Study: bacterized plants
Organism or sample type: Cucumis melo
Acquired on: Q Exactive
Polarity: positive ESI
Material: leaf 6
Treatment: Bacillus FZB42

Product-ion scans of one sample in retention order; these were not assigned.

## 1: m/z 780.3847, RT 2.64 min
strong (>30%): 104.1071
medium (5-30%): 184.0734 191.1172 780.3810
weak (<5%): 131.0788 168.0979 178.1097 189.1099 299.0533 301.1173 466.4622 547.1964 667.4908

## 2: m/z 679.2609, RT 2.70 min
strong (>30%): 259.1080 301.1181 319.1288
medium (5-30%): 311.1016 337.1396 343.1280 367.1286
weak (<5%): 131.0499 177.0541 204.0668 255.1125 256.0958 273.1226 282.1103 283.1084 522.1871 594.9263 611.2205

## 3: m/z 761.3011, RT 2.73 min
strong (>30%): 179.0554 248.0894
medium (5-30%): 148.0371 180.0633 379.1285 380.1343 405.1639 761.3003
weak (<5%): 162.0524 222.0750 321.1212 536.2007

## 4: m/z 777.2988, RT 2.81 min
strong (>30%): 347.1008 391.0904 423.1165 588.1957 777.2939
medium (5-30%): 329.0867 332.0770 369.1066 390.0798 422.1064 556.1678 620.2203 745.2682
weak (<5%): 234.0733 314.0642 346.0922 413.1008 557.1763

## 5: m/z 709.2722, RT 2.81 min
strong (>30%): 339.0979
medium (5-30%): 138.0913 166.0864 265.0972 293.0917 295.1076 311.1024 321.0868 323.1026 338.0902 357.1083 371.1242 495.1642 504.1772 536.2034
weak (<5%): 204.0658 369.1089 552.1976

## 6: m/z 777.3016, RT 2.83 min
strong (>30%): 391.0906 423.1156 588.1947
medium (5-30%): 204.0658 314.0630 329.0868 332.0772 347.0997 369.1067 395.0892 620.2235 777.2952
weak (<5%): 317.0887 390.0823 413.1021 422.1085 589.2077 745.2651

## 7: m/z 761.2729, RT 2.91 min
strong (>30%): 329.0897 390.0827 391.0908 422.1087 423.1167 482.1692 541.1823 573.2084 578.1749 729.2763
medium (5-30%): 179.0556 332.0772 346.0927 347.1010 363.0957 421.1001 558.1851 572.2002

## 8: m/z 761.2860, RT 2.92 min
strong (>30%): 329.0902 390.0826 391.0901 423.1164 482.1688 541.1831 558.1839 573.2090 578.1746 729.2750
medium (5-30%): 179.0558 347.1016 422.1079 484.1844 497.1918 526.1591 540.1777 572.2002

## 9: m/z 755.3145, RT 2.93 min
strong (>30%): 368.1007 369.1085 401.1347 566.2138
medium (5-30%): 204.0657 315.0975 325.1181 341.1136 347.1241 387.1191 400.1267 534.1873
weak (<5%): 138.0913 166.0865 220.0969 295.1069 371.1243 506.1933

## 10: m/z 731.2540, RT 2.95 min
strong (>30%): 327.0952 358.1140 379.1271 380.1348
medium (5-30%): 226.0482 313.1159 321.1220 340.1043 357.1064 516.2134 542.1906 574.2177
weak (<5%): 173.0963 214.0483 277.1309 365.1098 397.1365 699.2643

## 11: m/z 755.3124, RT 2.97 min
strong (>30%): 369.1085 566.2138
medium (5-30%): 138.0910 166.0870 220.0977 315.0975 341.1135 347.1237 368.0983 387.1192 400.1270 401.1349 506.1949 521.2123 534.1877 538.2222 553.2384 598.2395

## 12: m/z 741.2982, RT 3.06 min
strong (>30%): 417.1288 540.2352 566.2139 584.2239
medium (5-30%): 136.0762 166.0866 220.0971 280.1180 284.0915 287.1031 305.1137 306.0965 355.1306 385.1031 387.1570 490.1979 508.2065 522.2234

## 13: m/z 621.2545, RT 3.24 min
strong (>30%): 448.1868 464.1819
medium (5-30%): 166.0866 267.1127 293.0916 295.1081 311.1029 404.1613 406.1765 418.1760 446.1704 447.1799 466.1985 585.2334 603.2462
weak (<5%): 241.0970 436.1866 567.2216

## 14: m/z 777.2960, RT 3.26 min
strong (>30%): 329.0865 425.0961 606.2059 621.2320 777.2947
medium (5-30%): 283.0459 298.0681 302.1002 314.0636 315.0710 341.1115 393.0679 440.1188 441.1284 459.1765 574.1808 596.1870 620.2191

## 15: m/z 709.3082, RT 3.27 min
strong (>30%): 194.0814 204.0658 212.0920
medium (5-30%): 152.0707 166.0864 182.0814 301.1181 309.1233 319.1296 333.1449
weak (<5%): 150.0915 172.0392 250.1080 259.1075 283.1078 315.1335 341.1503 520.2115

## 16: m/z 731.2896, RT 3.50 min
strong (>30%): 361.0798 731.2901
medium (5-30%): 179.0552 234.0741 317.0899 339.0941 345.1215 393.1057 518.1519 667.2374 699.2622
weak (<5%): 127.0390 330.0972 364.1421 421.1367 474.1618 511.1747 623.2498

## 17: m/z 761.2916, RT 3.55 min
strong (>30%): 347.0999 391.0906 423.1182 572.2018 761.2933
medium (5-30%): 263.0951 281.1055 305.1058 332.0767 369.1028 390.0783 422.1088 493.2251 540.1759 604.2215 613.2990 701.3469 717.3010

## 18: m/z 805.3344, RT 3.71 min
strong (>30%): 219.0178 237.0285 341.0926 717.3152 745.3091 759.3238
medium (5-30%): 98.9756 197.0490 213.0440 215.0588 239.0599 241.0741 367.1099 415.1805 433.1923 441.1934 537.2492 699.3015

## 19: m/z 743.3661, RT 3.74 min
strong (>30%): 351.1418 683.3409 743.3688
medium (5-30%): 699.2969
weak (<5%): 113.0962 529.2391 539.2264 540.2360 595.2896 639.2767

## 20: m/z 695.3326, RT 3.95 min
strong (>30%): 329.0899 467.1877 469.2036 482.1688 497.1897 541.1825 558.1790 573.2105
medium (5-30%): 308.7284 317.0897 405.1733 501.3884 501.4646 511.9035 514.1938 526.1544 615.5657 661.4582

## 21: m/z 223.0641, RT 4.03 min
strong (>30%): 223.0639
medium (5-30%): 91.0574 207.0318 209.0113
weak (<5%): 121.1009

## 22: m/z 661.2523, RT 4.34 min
strong (>30%): 431.1717 618.2328 619.2403 661.2520
medium (5-30%): 457.1490 471.1682 472.1730 475.1951 558.2117 590.2377
weak (<5%): 444.1808 503.1926 517.2115 556.1945 560.2240 576.2272 586.2095 587.2169

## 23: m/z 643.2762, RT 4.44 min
strong (>30%): 583.2587 597.2744 615.2851
medium (5-30%): 195.0330 213.0434 215.0588 223.0642 241.0738 265.0749 431.1740 601.2698
weak (<5%): 116.9859 197.0487 283.0855 399.1865 417.1577 519.2360 537.2542

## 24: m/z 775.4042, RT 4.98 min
strong (>30%): 775.3980
medium (5-30%): 467.1903 549.2718 758.9062
weak (<5%): 162.8078 272.0085 332.8805 673.3701

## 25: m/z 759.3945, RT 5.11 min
strong (>30%): 184.0735 759.3930
medium (5-30%): 86.0966 124.9999 185.0773 467.1891 533.2734
weak (<5%): 87.0999 104.1071 315.1942

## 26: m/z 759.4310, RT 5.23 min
strong (>30%): 184.0735
medium (5-30%): 86.0966 124.9998 185.0771 759.4302
weak (<5%): 87.0997 104.1071 186.0777 465.2095 535.2878

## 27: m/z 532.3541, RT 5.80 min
strong (>30%): 319.1090 375.1722 431.2325
medium (5-30%): 172.9591 263.0467 287.1898 487.2952 532.3568
weak (<5%): 119.9265 166.0310 239.2773 271.2145

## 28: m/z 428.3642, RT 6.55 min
strong (>30%): 164.0833 165.0910 428.3648
medium (5-30%): 136.0883 166.0944 205.1225
weak (<5%): 121.0648 137.0960 149.0961 163.1120 177.0910 191.1066 203.1064

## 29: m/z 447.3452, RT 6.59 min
strong (>30%): 447.3470
medium (5-30%): 181.0497 195.0654 209.0811 223.0966 237.1123 251.1274 265.1447
weak (<5%): 85.1012 166.0948 177.0910 183.0665 279.1596 293.1749 307.1898 321.2065 391.2865 429.3692

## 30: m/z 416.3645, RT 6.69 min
strong (>30%): 151.0755 416.3650
medium (5-30%): 150.0676 152.0821 177.0912 191.1067
weak (<5%): 95.0856 122.0726 123.0804 135.0804 137.0601 138.0679 164.0832 178.0946 192.1111 205.1226

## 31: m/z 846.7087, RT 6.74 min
strong (>30%): 151.0755 416.3650
medium (5-30%): 150.0677 152.0832 191.1066
weak (<5%): 164.0830 205.1228 283.0960

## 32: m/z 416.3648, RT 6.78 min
strong (>30%): 151.0755 416.3651
medium (5-30%): 150.0677 152.0835 164.0832 191.1066
weak (<5%): 95.0857 122.0724 123.0807 135.0801 163.0756 177.0913 205.1225

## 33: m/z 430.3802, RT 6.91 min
strong (>30%): 164.0834 165.0912 430.3808
medium (5-30%): 136.0885 166.0949 205.1225
weak (<5%): 119.0857 121.0650 137.0961 149.0962 152.0832 163.1123 177.0912 188.1351 237.8826 298.9041 312.0866 389.2188

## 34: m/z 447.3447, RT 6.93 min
strong (>30%): 447.3472
medium (5-30%): 165.0912 181.0499 195.0653 209.0810 223.0968 237.1126 251.1278 265.1440
weak (<5%): 135.0804 163.0755 279.1591 293.1751 307.1896 321.2061 335.2213 391.2856 429.3737

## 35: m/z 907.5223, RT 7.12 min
strong (>30%): 569.2043 629.2216
medium (5-30%): 495.1664 496.1707 541.2074 553.2183 597.1976 628.2171
weak (<5%): 441.1991 871.4557

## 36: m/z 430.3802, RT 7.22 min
strong (>30%): 164.0834 165.0913 430.3809
medium (5-30%): 205.1223 311.2956
weak (<5%): 81.0012 152.1927 203.0692

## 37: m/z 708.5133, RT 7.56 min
strong (>30%): 383.1413 439.2040 495.2663 551.3292 607.3923 663.4545
medium (5-30%): 327.0787
weak (<5%): 134.9819 596.4702 607.4916

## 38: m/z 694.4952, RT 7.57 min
strong (>30%): 383.1416 439.2042 495.2661 551.3311 607.3909 663.4548
medium (5-30%): 327.0783
weak (<5%): 95.0345 103.0310 150.0392 359.2099 365.8426 397.6979

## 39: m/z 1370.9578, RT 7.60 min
strong (>30%): 439.2047 495.2673 551.3275 607.3911 663.4548
medium (5-30%): 383.1418 708.5173 1226.3069
weak (<5%): 76.9182 331.6528 630.1042 1120.4078

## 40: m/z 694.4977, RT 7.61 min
strong (>30%): 383.1414 439.2032 495.2662 551.3289 607.3926
medium (5-30%): 327.0779 663.4535
weak (<5%): 75.0558 77.9324 112.9210 381.6622 508.5292 591.1743

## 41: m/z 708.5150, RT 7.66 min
strong (>30%): 439.2038 495.2667 551.3299 607.3900
medium (5-30%): 134.9818 327.0781 383.1412 596.4723 663.4562
weak (<5%): 79.0547 81.0701 95.0862 235.8711 630.3876 694.1560
